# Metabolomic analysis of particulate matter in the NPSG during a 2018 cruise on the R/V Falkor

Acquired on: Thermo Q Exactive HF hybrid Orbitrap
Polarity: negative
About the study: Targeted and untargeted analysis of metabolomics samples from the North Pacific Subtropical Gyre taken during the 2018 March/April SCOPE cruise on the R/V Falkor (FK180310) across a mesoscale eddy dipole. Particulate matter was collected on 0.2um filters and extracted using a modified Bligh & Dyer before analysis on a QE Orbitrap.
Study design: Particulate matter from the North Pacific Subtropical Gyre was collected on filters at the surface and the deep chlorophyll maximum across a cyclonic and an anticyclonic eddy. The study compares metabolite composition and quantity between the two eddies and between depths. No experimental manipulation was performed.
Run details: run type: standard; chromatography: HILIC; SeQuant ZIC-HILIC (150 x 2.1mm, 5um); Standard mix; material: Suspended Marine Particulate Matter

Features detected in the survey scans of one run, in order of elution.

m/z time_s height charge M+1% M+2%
76.987 1252 2.7e5 - - -
127.050 1252 2.6e5 - - -
94.004 1252 2.6e5 - - -
214.933 1252 1.8e5 - - -
171.067 1253 6.0e5 - - -
150.066 1253 5.8e5 - - -
133.051 1253 4.4e5 - - -
159.067 1253 4.3e5 - - -
121.040 1253 4.0e5 - - -
147.067 1253 3.5e5 - - -
162.066 1253 3.4e5 - - -
173.046 1253 3.0e5 - - -
113.034 1253 2.5e5 - - -
216.089 1253 2.2e5 - - -
228.089 1253 1.9e5 - - -
108.056 1253 1.9e5 - - -
89.013 1253 1.9e5 - - -
178.061 1253 1.6e5 - - -
188.057 1253 1.5e5 - - -
199.956 1253 1.4e5 - - -
200.094 1253 1.4e5 - - -
225.089 1253 1.4e5 - - -
172.051 1253 1.3e5 - - -
61.037 1253 1.1e5 - - -
151.050 1253 9.6e4 - - -
151.062 1253 8.2e4 - - -
175.062 1254 4.9e5 - - -
174.974 1254 3.3e5 - - -
173.977 1254 2.9e5 - - -
110.024 1254 1.8e5 - - -
185.083 1254 1.3e5 - - -
213.073 1254 1.3e5 - - -
322.919 1254 1.2e5 - - -
198.956 1255 3.5e5 - - -
188.954 1256 2.1e5 - - -
306.918 1256 1.8e5 - - -
114.985 1257 5.0e5 - - -
264.928 1257 2.8e5 - - -
61.004 1258 1.4e5 - - -
60.979 1258 1.3e5 - - -
